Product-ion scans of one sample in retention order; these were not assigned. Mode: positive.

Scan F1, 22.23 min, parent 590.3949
105.0758,0.28
109.0975,0.35
305.2179,0.57
327.1955,0.57
335.2155,0.51
355.2569,1.00
367.1713,0.35
373.2730,0.36
395.3005,0.31
459.2679,0.43
503.3069,0.29
558.3586,0.36
564.3358,0.51
572.3961,0.32

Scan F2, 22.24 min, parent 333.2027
91.0472,0.03
95.0780,0.02
105.0625,0.05
107.0731,0.03
124.0460,0.03
203.8063,0.02
270.1768,0.02
278.2050,0.04
279.2279,0.04
281.1871,0.03
295.2324,0.02
296.2297,0.09
331.2196,0.02
333.1998,1.00

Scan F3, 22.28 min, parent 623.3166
279.1875,0.14
295.2257,0.15
307.1938,0.14
309.2403,0.16
335.2187,0.70
355.2601,0.13
356.2582,0.13
373.1754,0.14
377.2717,0.12
459.3190,0.18
603.3259,0.13
620.3885,0.16
621.3741,0.18
623.3181,1.00

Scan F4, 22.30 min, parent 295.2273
91.0489,0.24
105.0617,0.49
107.0665,0.22
111.0816,0.45
119.0845,0.32
141.1197,0.33
145.0953,0.22
149.0146,0.22
260.1939,0.22
275.2123,0.30
276.1996,0.20
277.0682,0.34
277.2066,1.00
295.2238,0.83

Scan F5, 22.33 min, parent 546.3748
105.0586,0.48
107.0855,0.38
109.0969,0.43
281.1086,0.47
311.2667,0.49
327.1954,1.00
335.2244,0.67
371.2227,0.90
415.2524,0.82
446.2518,0.37
459.2717,0.83
503.3073,0.77
504.3064,0.48
510.3109,0.61

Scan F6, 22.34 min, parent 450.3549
105.0661,0.06
107.0835,0.03
109.1018,0.03
119.0827,0.02
379.2991,0.19
380.3024,0.05
397.3094,1.00
398.3098,0.24
399.3111,0.04
415.3138,0.02
450.3583,0.07

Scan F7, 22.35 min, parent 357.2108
103.0604,0.09
107.0452,0.72
256.0486,0.10
273.1280,0.22
301.1507,1.00
302.1480,0.24
303.9530,0.10
321.2463,0.32
323.2449,0.14
338.3305,0.32
339.2254,0.14
340.2172,0.13
340.3493,0.16
355.2671,0.10

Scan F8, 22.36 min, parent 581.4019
105.0602,0.19
133.0977,0.31
270.0344,1.00
317.2127,0.23
323.1618,0.19
335.2153,0.86
357.2025,0.28
381.3088,0.40
401.3334,0.27
411.2663,0.20
417.3329,0.21
469.3279,0.65
563.2987,0.19
565.3494,0.24

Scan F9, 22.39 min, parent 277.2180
90.0171,0.15
91.0465,1.00
95.0797,0.44
97.0554,0.51
108.1084,0.39
111.0774,0.42
115.0707,0.31
116.0550,0.85
119.0807,0.84
130.0706,0.45
132.0905,0.36
133.0927,0.45
249.2260,0.21
261.2133,0.21

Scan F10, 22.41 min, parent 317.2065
95.0801,0.03
107.0829,0.03
109.0977,0.04
117.0679,0.07
145.1028,0.03
156.1521,0.03
249.1848,0.03
274.1698,0.03
297.2561,0.15
298.2510,0.13
299.2077,0.05
301.2989,0.04
315.2345,0.06
317.2043,1.00

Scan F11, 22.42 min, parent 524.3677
273.2188,0.68
283.1808,0.35
322.2230,0.38
326.1006,0.34
327.1889,0.73
371.2374,0.56
414.2938,0.96
415.2593,0.75
432.2784,0.44
459.2730,0.69
473.3699,0.45
481.2342,0.38
507.2889,0.34
522.3358,1.00

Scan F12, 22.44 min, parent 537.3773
115.0809,0.26
117.0906,0.26
133.0729,0.19
283.1875,0.21
291.2193,0.23
293.2027,0.64
337.2662,0.21
355.2735,0.23
413.2695,0.23
465.3416,0.21
501.2646,0.20
517.2449,0.20
523.3824,1.00
535.3050,0.48

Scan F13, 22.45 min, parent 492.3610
105.0643,0.51
107.0754,0.42
293.2097,0.82
311.2123,0.45
329.2262,0.45
333.1931,0.57
369.2030,0.47
413.3108,0.42
423.3135,0.46
430.2479,0.45
437.3485,0.45
441.3288,1.00
457.3174,0.56
460.3383,0.48

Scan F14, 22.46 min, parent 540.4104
115.0740,0.56
117.0891,0.14
157.1201,0.53
292.0626,0.26
309.2274,0.35
331.2368,0.19
333.2007,0.13
335.2348,0.12
350.2535,0.12
367.2692,0.15
371.2505,0.31
523.3801,1.00
524.3813,0.34
538.3323,0.25

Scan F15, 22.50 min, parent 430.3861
105.0672,0.02
273.0015,0.02
311.2924,1.00
312.2991,0.28
313.3061,0.03
320.1939,0.02
367.2498,0.02
413.3217,0.03
428.2632,0.03
430.3848,0.97

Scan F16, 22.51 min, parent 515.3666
117.1064,0.37
133.0804,0.40
263.1406,0.36
283.1913,0.54
337.2317,0.36
339.2003,0.34
345.1717,0.42
353.2068,0.36
407.3051,0.34
459.3079,0.38
459.7181,0.37
481.2404,0.38
485.2722,0.38
513.3335,1.00

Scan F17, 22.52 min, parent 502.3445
103.0531,0.53
119.0787,0.56
130.0718,0.58
133.0830,1.00
273.2086,0.80
327.1928,0.61
367.1725,0.50
371.2206,0.54
421.2127,0.54
459.3009,0.52
466.3236,0.53
482.2357,0.60
500.1664,0.54
500.2843,0.54

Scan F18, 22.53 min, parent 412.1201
98.9835,0.11
107.0921,0.12
115.0656,0.24
133.1178,0.09
285.3060,0.13
297.1382,0.10
309.2076,0.09
327.0735,0.11
377.3080,0.15
382.1091,1.00
382.2741,0.12
383.1094,0.21
410.3071,0.21
412.1240,0.26

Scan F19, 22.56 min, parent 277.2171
91.0465,0.61
92.0527,0.39
95.0754,0.91
99.0728,0.89
100.9806,0.39
103.0632,0.75
105.0654,0.53
107.0831,1.00
109.0985,0.39
110.0968,0.41
128.0585,0.34
257.0970,0.34
259.2111,0.48
275.2227,0.35

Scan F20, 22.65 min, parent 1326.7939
163.0580,0.04
313.2708,0.52
314.2742,0.13
325.1134,0.08
331.2827,1.00
332.2848,0.22
493.3389,0.08
655.3838,0.08
672.4140,0.89
673.4165,0.34
674.4183,0.07
677.3688,0.92
678.3682,0.20
817.4407,0.05

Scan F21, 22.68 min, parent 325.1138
105.0669,1.00
107.0620,0.35
109.0862,0.30
139.1011,0.39
167.0951,0.30
265.2017,0.24
270.2773,0.26
279.1674,0.25
291.2110,0.52
292.2303,0.37
307.2266,0.26
308.9883,0.30
309.2079,0.25
323.2217,0.24

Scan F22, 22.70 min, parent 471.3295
133.0985,0.13
293.2141,0.13
297.2448,0.16
298.1064,0.13
335.2141,0.27
357.1967,0.40
409.2856,0.24
411.2810,0.96
412.2935,0.23
419.2359,0.12
439.3178,0.13
454.3446,0.13
455.3232,0.19
469.2511,1.00

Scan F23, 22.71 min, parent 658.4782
101.0552,1.00
117.0853,0.08
291.2238,0.08
309.2149,0.08
313.2581,0.13
331.2283,0.08
343.2099,0.07
350.1535,0.08
357.2041,0.11
367.2227,0.08
641.4373,0.17
642.4473,0.13
643.4628,0.14
656.3967,0.13

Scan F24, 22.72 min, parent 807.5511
171.1189,0.14
313.2380,0.23
332.2189,0.14
335.2068,0.28
373.1986,0.17
376.3045,0.15
471.2977,0.16
481.2782,0.19
495.3156,0.14
496.2729,0.19
497.3209,0.17
678.3873,0.14
793.5218,0.28
807.5511,1.00

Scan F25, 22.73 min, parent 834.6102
117.0865,0.51
299.2625,0.52
313.0853,0.38
315.1031,0.55
328.2044,0.38
371.1811,0.40
429.2567,0.67
524.2964,0.85
529.2983,0.56
678.3782,0.41
689.3861,0.41
817.5540,0.47
819.5444,0.44
834.6017,1.00

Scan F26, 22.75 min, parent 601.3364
315.1894,0.22
365.2142,0.21
403.2585,0.48
404.2618,0.30
421.2769,0.78
422.2762,0.24
431.2491,0.29
449.2617,0.53
463.2797,0.67
464.2875,0.31
467.2776,0.32
481.2986,1.00
482.2911,0.45
541.3084,0.46

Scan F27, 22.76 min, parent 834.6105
173.1177,0.36
387.2609,0.33
413.1484,0.33
420.1431,0.34
509.1763,0.33
536.2664,0.33
623.2905,0.46
626.4372,0.53
677.3834,0.34
765.9076,0.43
802.4415,0.37
817.5845,0.41
819.5598,1.00
820.5888,0.37

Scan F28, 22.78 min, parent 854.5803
373.1809,0.64
406.2386,0.63
413.2730,1.00
422.3066,0.59
429.2701,0.74
442.3227,0.72
493.3374,0.59
616.1895,0.65
659.8732,0.60
802.5502,0.87
820.5397,0.69
821.5902,0.58
838.5474,0.99
854.5748,1.00

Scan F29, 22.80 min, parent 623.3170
105.0708,0.08
270.0320,0.04
317.2082,0.04
350.2636,0.04
355.2429,0.04
365.2144,0.07
366.1978,0.05
441.3117,0.03
502.3824,0.03
527.3573,0.04
564.2827,0.03
620.4044,0.05
621.4091,0.12
623.3121,1.00

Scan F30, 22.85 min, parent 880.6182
159.0923,0.15
295.0948,0.14
310.2136,0.17
355.2685,0.22
381.3164,0.17
397.3131,0.23
435.3820,0.14
450.3568,1.00
450.5092,0.16
451.3260,0.16
452.2941,0.18
468.1442,0.15
541.2899,0.15
609.3560,0.15

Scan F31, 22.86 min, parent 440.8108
105.0621,0.64
129.0657,0.44
296.0265,0.41
311.1992,0.52
314.1138,0.47
317.1970,0.94
324.0690,0.60
363.2154,0.56
405.2581,0.52
407.2462,0.43
411.1986,0.92
423.2656,0.46
424.2895,0.73
439.2369,1.00

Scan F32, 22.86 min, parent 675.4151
105.0665,1.00
106.0701,0.11
111.0374,0.11
131.0811,0.17
313.2720,0.20
314.2786,0.12
317.1852,0.12
331.2846,0.19
332.2802,0.18
413.2620,0.10
593.3430,0.11
655.4461,0.24
656.4598,0.17
673.4746,0.59

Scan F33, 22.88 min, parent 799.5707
105.0625,0.16
276.1497,0.17
355.2568,1.00
356.2640,0.34
373.2688,0.97
374.2668,0.35
376.2494,0.16
381.3329,0.18
393.2562,0.17
425.2885,0.17
439.1867,0.16
457.3007,0.24
480.2388,0.19
783.5496,0.19

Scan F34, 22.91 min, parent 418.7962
95.0095,0.45
97.0255,0.44
105.0655,0.42
274.0959,0.98
282.0953,0.41
295.2406,0.64
302.0913,1.00
309.2031,0.48
323.1953,0.41
365.2976,0.94
382.3208,0.73
401.2127,0.59
403.2094,0.53
417.2811,0.66

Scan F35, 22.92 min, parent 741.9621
105.0690,0.84
109.0957,0.15
335.2202,0.12
337.2488,0.13
365.3173,0.20
373.2029,0.24
383.3256,1.00
384.3219,0.34
401.3322,0.13
427.2536,0.15
437.2963,0.14
739.4721,0.16
740.2989,0.16
740.4619,0.20

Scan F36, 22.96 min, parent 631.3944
103.0451,0.07
105.0688,1.00
106.0707,0.17
109.0993,0.07
119.0817,0.09
315.1828,0.09
331.2051,0.06
337.2354,0.23
341.7062,0.07
373.2101,0.17
374.2364,0.07
397.2567,0.06
417.2492,0.06
549.3196,0.07

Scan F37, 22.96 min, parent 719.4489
105.0686,1.00
106.0744,0.11
274.1819,0.11
287.1714,0.09
296.1772,0.08
313.1711,0.10
337.2372,0.08
338.1753,0.08
373.2178,0.18
410.2411,0.11
523.3218,0.09
676.2249,0.08
705.4745,0.15
717.4688,0.17

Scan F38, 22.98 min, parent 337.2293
99.0385,0.06
106.0709,0.11
107.0776,0.08
119.0861,0.10
267.2134,0.06
271.1695,0.06
285.2091,0.08
294.1864,0.06
295.1296,0.07
301.2119,0.17
304.2413,0.07
309.1368,0.09
335.2196,0.18
337.2334,1.00

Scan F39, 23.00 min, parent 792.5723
133.0890,0.01
309.1885,0.02
353.2155,0.02
481.2842,0.02
530.3213,0.02
605.5455,0.29
606.5520,0.12
636.3821,0.02
775.5424,0.16
776.5600,0.09
777.5464,0.03
778.5286,0.01
789.2599,0.02
792.5633,1.00

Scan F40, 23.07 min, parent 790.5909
117.0875,0.10
291.2151,0.07
349.2536,0.09
407.2889,0.08
466.3379,0.03
477.2341,0.10
478.2325,0.04
605.5473,0.11
773.5552,0.14
774.5508,0.12
775.5414,0.11
776.5527,0.06
783.9852,0.04
790.5869,1.00

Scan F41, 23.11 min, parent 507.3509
95.0800,0.09
97.0199,0.10
109.0268,0.07
109.0969,0.09
127.0333,0.04
271.2623,0.05
327.2917,0.03
393.1831,0.03
397.2907,1.00
398.2981,0.20
399.2857,0.04
415.3028,0.36
416.3058,0.04
505.3153,0.09

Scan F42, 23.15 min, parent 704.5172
133.0865,0.03
273.2397,0.04
274.2440,0.01
309.1949,0.03
317.2632,0.01
353.2160,0.03
397.2471,0.02
467.3605,0.01
547.3295,0.05
599.4407,0.01
687.4875,0.35
688.4855,0.15
689.5042,0.04
704.5123,1.00

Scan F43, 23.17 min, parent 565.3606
91.0485,0.02
103.0517,0.07
105.0678,1.00
106.0698,0.09
121.0619,0.06
131.0851,0.03
269.1509,0.02
291.2370,0.02
295.1626,0.02
373.2119,0.11
511.3726,0.05
512.3807,0.03
529.3808,0.02

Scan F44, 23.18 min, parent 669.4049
109.0421,0.06
313.2728,0.07
327.2898,0.06
331.2803,0.22
359.2156,0.06
360.2173,0.05
397.2921,0.45
398.2891,0.09
399.2870,0.06
415.3031,1.00
416.3172,0.16
417.3148,0.05
489.3233,0.05
667.4534,0.05

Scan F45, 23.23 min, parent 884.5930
102.0526,0.75
331.2730,0.68
346.1074,0.78
349.0038,0.66
436.3313,0.88
448.2823,0.74
466.2336,0.63
477.3065,0.74
485.3003,0.62
566.0794,0.78
575.2541,1.00
620.3803,0.68
851.4635,0.65
868.5585,0.66

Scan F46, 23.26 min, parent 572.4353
100.0701,0.08
105.0690,0.28
289.1557,0.07
309.1946,0.10
327.1969,0.14
371.2343,0.12
415.2533,0.74
416.2506,0.21
453.1931,0.08
554.3972,0.08
555.4089,1.00
556.4155,0.43
570.2722,0.11
572.4325,0.88

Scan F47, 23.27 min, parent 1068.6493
105.0669,0.27
106.0755,0.03
113.0562,0.02
121.0648,0.03
133.0812,0.10
147.0777,0.03
148.0835,0.02
329.1945,0.02
359.2178,0.03
373.2188,0.03
397.2341,0.02
415.2905,0.02
691.4066,0.03
1068.6482,1.00

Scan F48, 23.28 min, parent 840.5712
133.0824,0.18
277.2072,0.23
349.2598,0.09
366.2536,0.09
511.3485,0.09
523.3041,0.14
529.2697,0.11
603.1407,0.09
681.2525,0.10
823.5513,0.11
824.5298,0.37
825.5490,0.09
833.7483,0.09
840.5627,1.00

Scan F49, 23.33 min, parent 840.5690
121.0609,0.15
277.2070,0.24
309.1823,0.14
336.2239,0.14
371.2769,0.12
443.2131,0.13
445.2404,0.14
471.3151,0.13
489.2051,0.14
500.2841,0.16
524.3030,0.20
525.2867,0.33
824.5459,0.34
840.5579,1.00

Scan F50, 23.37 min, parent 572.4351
105.0671,0.06
133.0848,0.09
273.2415,0.11
283.1784,0.04
309.1859,0.05
371.2281,0.05
415.2536,0.27
416.2539,0.05
467.3580,0.05
511.3893,0.04
555.4069,1.00
556.4109,0.32
557.4097,0.06
572.4337,0.65

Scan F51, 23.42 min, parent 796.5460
133.0998,0.03
277.2172,0.03
323.1813,0.03
343.2021,0.04
355.2627,0.04
394.1855,0.03
453.2958,0.03
470.3116,0.03
607.5478,0.07
761.5138,0.03
779.5313,0.12
780.5230,0.11
781.5144,0.04
796.5398,1.00

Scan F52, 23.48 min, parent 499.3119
103.0522,0.06
105.0682,1.00
106.0679,0.12
107.0512,0.02
121.0575,0.03
133.0856,0.04
147.0874,0.02
287.1200,0.04
313.0947,0.18
314.1050,0.04
373.2135,0.05
497.3415,0.03
499.3096,0.04

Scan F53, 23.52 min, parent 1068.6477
103.0524,0.01
105.0674,0.41
106.0720,0.03
117.0872,0.02
131.0868,0.02
133.0841,0.08
134.0882,0.02
147.0798,0.01
269.1545,0.03
327.1691,0.01
373.2125,0.06
374.2132,0.01
1051.6202,0.02
1068.6438,1.00

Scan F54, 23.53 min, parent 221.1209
91.0600,0.41
95.0404,0.14
103.0440,0.32
105.0726,1.00
105.9100,0.08
107.0449,0.14
110.0564,0.25
115.0543,0.40
117.0722,0.27
118.0773,0.14
131.0481,0.18
137.0613,0.24
152.0758,0.13
179.1112,0.17

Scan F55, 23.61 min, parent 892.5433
103.0468,0.17
105.0648,1.00
106.0710,0.14
271.0476,0.06
313.0957,0.17
365.2853,0.06
373.2270,0.06
374.2198,0.10
375.1970,0.08
443.2531,0.06
567.2381,0.06
876.5035,0.17
877.5273,0.46
878.5281,0.09

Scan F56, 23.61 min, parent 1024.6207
103.0539,0.01
105.0681,0.48
106.0701,0.04
121.0613,0.04
131.0811,0.03
133.0847,0.08
147.0747,0.02
269.1551,0.02
313.0940,0.01
373.2081,0.04
374.2205,0.01
1007.5909,0.04
1008.5885,0.03
1024.6160,1.00

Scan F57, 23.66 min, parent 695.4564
265.2559,0.01
295.1206,0.02
305.1276,0.01
313.0964,0.04
316.1793,0.01
339.2946,0.05
357.2971,0.13
358.3088,0.01
381.1753,0.12
382.1767,0.03
439.2103,0.04
619.3992,0.05
620.4091,0.01
695.4541,1.00

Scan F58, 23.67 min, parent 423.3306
91.0434,0.40
105.0668,1.00
108.0404,0.55
109.0706,0.43
115.0481,0.51
121.0588,0.67
285.1429,0.37
286.2294,0.45
291.2267,0.37
299.1858,0.39
301.1371,0.48
322.2572,0.42
371.2548,0.62
405.2799,0.93

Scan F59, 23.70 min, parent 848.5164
103.0543,0.06
105.0681,1.00
106.0689,0.21
121.0611,0.14
131.0821,0.08
133.0827,0.09
299.2571,0.10
373.2213,0.15
727.4238,0.06
728.4323,0.05
831.4835,0.09
832.4853,0.72
833.4896,0.28
848.5151,0.63

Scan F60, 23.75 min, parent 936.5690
103.0527,0.03
105.0674,1.00
106.0721,0.34
107.0723,0.03
121.0643,0.07
133.0865,0.06
330.1992,0.03
357.1953,0.03
373.2173,0.03
374.2146,0.05
817.4789,0.03
920.5395,0.16
921.5474,0.23
922.5419,0.04

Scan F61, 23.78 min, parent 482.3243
103.0514,0.02
105.0750,0.04
106.0680,0.02
110.0593,1.00
111.0637,0.03
297.2523,0.03
355.2731,0.03
428.3343,0.04
429.3725,0.02
464.3179,0.04
465.3153,0.02
467.3509,0.03
480.3242,0.03
482.3225,0.95

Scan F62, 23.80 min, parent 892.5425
105.0660,1.00
106.0753,0.25
121.0631,0.08
131.0830,0.07
133.0915,0.07
302.1519,0.05
354.2134,0.05
373.2184,0.07
374.2195,0.06
375.2261,0.05
772.4424,0.07
876.5246,0.27
877.5221,0.34
878.5112,0.17

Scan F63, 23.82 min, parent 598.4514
99.0741,0.15
105.0652,0.32
117.0842,0.40
157.1166,0.39
291.2052,0.16
316.1136,0.15
398.3042,0.19
399.3172,0.19
401.3415,0.20
407.2980,0.15
518.2800,0.15
561.3545,0.18
581.4081,1.00
582.4423,0.38

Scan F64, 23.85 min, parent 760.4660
103.0517,0.02
105.0685,0.54
106.0717,0.04
121.0619,0.08
131.0825,0.02
133.0869,0.04
147.0801,0.06
373.2165,0.08
639.3708,0.07
640.3747,0.03
743.4332,0.43
744.4365,0.23
745.4436,0.05
760.4598,1.00

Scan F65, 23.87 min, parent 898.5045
107.0437,0.68
207.9427,0.59
289.0936,0.59
325.2705,0.68
387.0097,0.59
397.0665,0.68
419.2648,0.65
428.2542,0.69
471.2578,1.00
474.3189,0.69
599.3390,0.57
630.3259,0.71
740.3519,0.62
768.2864,0.59

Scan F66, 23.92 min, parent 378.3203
105.0608,0.28
119.0813,0.14
145.1209,1.00
253.1927,0.14
271.2037,0.87
272.2001,0.46
284.0907,0.11
285.0919,0.14
325.2502,0.39
343.2667,1.00
344.2652,0.37
360.2487,0.10
361.1845,0.12
361.2876,0.23

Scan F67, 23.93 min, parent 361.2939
105.0354,1.00
119.0779,0.12
268.3106,0.12
271.1999,0.26
274.2625,0.11
277.2214,0.14
279.2065,0.11
284.1090,0.11
293.2112,0.34
295.2220,0.17
299.1669,0.11
325.2581,0.16
343.2255,0.11
359.1723,0.16

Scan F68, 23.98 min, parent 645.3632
105.0669,0.20
303.1962,0.24
387.2674,0.79
388.2722,0.21
405.2725,0.26
447.2859,0.79
448.2860,0.30
465.3441,0.23
466.3138,0.30
507.3069,0.69
511.2645,0.41
567.3252,1.00
568.3192,0.25
627.3260,0.21

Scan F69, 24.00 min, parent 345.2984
95.0821,0.17
97.0980,0.07
105.0319,0.08
109.0968,0.19
110.1043,0.03
111.1190,0.03
123.1151,0.06
271.2773,0.04
327.2897,1.00
328.2912,0.26

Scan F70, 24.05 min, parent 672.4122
105.0685,1.00
106.0729,0.08
121.0625,0.13
133.0831,0.07
147.0774,0.11
345.2982,0.06
373.2144,0.18
447.2529,0.09
551.3184,0.45
552.3199,0.16
655.3813,0.85
656.3842,0.38
657.3964,0.06
672.4076,0.77

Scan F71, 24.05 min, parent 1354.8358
163.0603,0.06
325.1139,0.07
327.2875,0.53
328.2915,0.13
345.2990,1.00
346.3014,0.21
347.3017,0.04
507.3517,0.08
669.4024,0.11
686.4301,0.96
687.4327,0.35
688.4320,0.09
691.3843,0.54
692.3882,0.10

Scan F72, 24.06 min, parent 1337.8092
163.0613,0.06
325.1106,0.25
327.2871,0.54
328.2889,0.14
345.2976,1.00
346.3005,0.23
487.1647,0.13
507.3496,0.23
508.3525,0.07
649.2130,0.09
651.3953,0.07
669.3998,0.21
670.4089,0.07
831.4541,0.08

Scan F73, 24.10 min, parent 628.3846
103.0502,0.06
105.0676,1.00
106.0715,0.07
121.0623,0.06
147.0795,0.06
373.2173,0.18
403.2274,0.22
493.3864,0.06
507.2932,0.81
508.2995,0.23
611.3531,0.74
612.3629,0.29
613.3542,0.07
628.3845,0.43

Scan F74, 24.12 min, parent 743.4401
105.0667,1.00
106.0736,0.09
133.0855,0.08
313.1830,0.11
329.1767,0.11
373.2158,0.31
374.2140,0.18
535.3115,0.11
543.5031,0.09
568.3251,0.09
639.3685,0.39
640.3739,0.17
741.5106,0.15
743.4396,0.33

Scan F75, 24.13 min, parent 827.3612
327.2919,0.11
338.1985,0.06
345.2960,0.15
427.2493,0.12
433.1516,0.07
500.3924,0.06
529.3461,0.21
530.3548,0.08
691.3837,1.00
691.6071,0.08
692.3922,0.73
693.3937,0.25
699.2471,0.07
827.3650,0.09

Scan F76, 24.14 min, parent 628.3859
103.0511,0.06
105.0674,1.00
106.0715,0.11
121.0624,0.11
147.0793,0.07
373.2168,0.15
403.2292,0.22
404.2363,0.06
507.2930,0.69
508.2949,0.19
611.3555,0.67
612.3578,0.32
613.3577,0.06
628.3867,0.33

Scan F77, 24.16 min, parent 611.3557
105.0698,1.00
337.2354,0.76
342.1868,0.42
355.2583,0.44
373.2812,0.39
403.2277,0.89
423.2574,0.64
543.3929,0.56
561.2991,0.49
561.4337,0.79
567.3217,0.50
596.4409,0.41
608.4114,0.36
609.4261,0.52

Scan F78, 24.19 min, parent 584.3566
103.0516,0.05
105.0679,1.00
106.0707,0.07
121.0653,0.07
269.1475,0.06
313.1713,0.04
359.2045,0.48
360.2079,0.11
373.2142,0.10
463.2662,0.77
464.2718,0.20
567.3263,0.32
568.3328,0.12
584.3572,0.11

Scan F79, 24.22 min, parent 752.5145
107.0818,0.03
121.0602,0.07
321.1407,0.05
421.2187,0.13
422.2388,0.09
691.3917,0.09
692.3916,0.04
716.5003,0.05
735.4818,0.31
736.4995,0.08
749.4659,0.04
750.3576,0.05
750.5352,0.07
752.5173,1.00

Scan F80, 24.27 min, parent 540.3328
103.0517,0.05
105.0674,1.00
106.0712,0.08
121.0607,0.12
269.1510,0.05
315.1791,0.91
316.1829,0.18
373.2177,0.05
399.2418,0.05
419.2402,0.80
420.2446,0.20
523.3030,0.21
524.3085,0.07
540.3298,0.06

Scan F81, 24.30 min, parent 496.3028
95.0787,0.03
103.0540,0.05
105.0668,1.00
106.0675,0.09
121.0633,0.07
269.1519,0.04
271.1531,0.73
272.1568,0.07
297.1660,0.03
375.2155,0.33
376.2130,0.04
461.2958,0.05
479.2889,0.04
481.4018,0.04

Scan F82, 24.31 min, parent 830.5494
125.0554,0.45
346.3039,0.45
397.2538,0.39
419.2402,0.40
421.2350,1.00
422.2420,0.46
438.2292,0.50
445.2615,0.41
457.2818,0.70
457.3864,0.38
458.2953,0.53
691.3947,0.49
814.4952,0.73
830.5591,0.74

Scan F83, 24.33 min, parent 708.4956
277.2114,0.10
299.2530,0.11
317.2030,0.10
345.0206,0.86
346.0202,0.21
365.2295,0.11
367.0019,0.65
368.0013,0.11
399.2431,0.11
538.4753,0.09
579.3157,0.09
691.4611,1.00
692.4714,0.28
706.4552,0.09

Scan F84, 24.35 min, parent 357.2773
95.0897,0.04
105.0666,0.16
107.0908,0.07
108.0461,0.08
109.1017,0.08
119.0800,0.10
121.0806,0.05
263.1949,0.06
275.2097,0.10
287.2782,0.04
302.2051,0.06
321.2420,0.08
339.2520,0.10
357.2759,1.00

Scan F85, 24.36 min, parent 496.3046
103.0523,0.05
105.0685,1.00
106.0755,0.04
108.0379,0.05
130.0425,0.02
271.1544,0.62
272.1503,0.10
357.2722,0.02
375.2131,0.27
376.2145,0.06
377.1968,0.02
479.2839,0.04
494.3138,0.06
496.3018,0.04

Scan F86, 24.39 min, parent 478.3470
93.0608,0.39
133.0809,1.00
283.1707,0.72
293.2460,0.59
353.2094,0.42
367.1426,0.39
371.2216,0.45
393.2733,0.51
423.3168,0.57
424.3308,0.80
425.3276,0.49
458.3785,0.43
459.3080,0.95
476.3391,0.90

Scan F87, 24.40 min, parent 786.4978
101.0192,0.21
127.0347,0.13
316.1341,0.08
345.2974,0.32
346.3100,0.12
349.1687,0.11
398.1259,0.08
421.2266,0.09
432.3180,0.09
589.3483,0.08
590.3449,0.09
769.5092,0.41
770.4862,0.25
786.5057,1.00

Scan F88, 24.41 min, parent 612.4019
105.0706,1.00
121.0620,0.20
269.1506,0.39
289.1886,0.18
291.2295,0.25
309.1820,0.15
355.2640,0.25
395.3764,0.15
403.2197,0.16
415.2914,0.25
507.3078,0.22
575.3671,0.16
610.4197,0.29
612.3998,0.25

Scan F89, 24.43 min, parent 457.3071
105.0674,0.08
119.0817,0.08
121.0587,0.10
295.2138,0.09
309.2364,0.08
315.1674,0.13
327.2269,0.07
397.2668,0.25
398.2706,0.10
405.3419,0.09
439.3690,0.12
441.3098,0.07
455.2749,0.08
457.3088,1.00

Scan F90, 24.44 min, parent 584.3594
103.0516,0.06
105.0680,1.00
106.0728,0.10
121.0641,0.07
269.1510,0.06
313.1749,0.05
359.2043,0.49
360.2051,0.08
373.2126,0.07
463.2668,0.89
464.2720,0.25
567.3287,0.20
568.3329,0.10
584.3536,0.06

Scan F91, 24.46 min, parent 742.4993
105.0621,0.13
111.0409,0.11
325.2044,0.09
361.2269,0.09
403.3046,0.09
425.2211,0.09
471.2674,0.08
472.2366,0.09
551.4937,0.29
725.4580,1.00
726.4722,0.47
727.4745,0.09
740.3476,0.16
740.5082,0.11

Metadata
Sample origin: Microbacteriaceae
MS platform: micrOTOF-Q II
Material: bacterial culture extract
Method: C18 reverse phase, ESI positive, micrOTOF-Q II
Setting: marine, Antarctica
Medium: A1 liquid medium
Insecticidal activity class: C
Extract: ethyl acetate
Study: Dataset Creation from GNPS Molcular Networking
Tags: Marine, Bacteria
Repository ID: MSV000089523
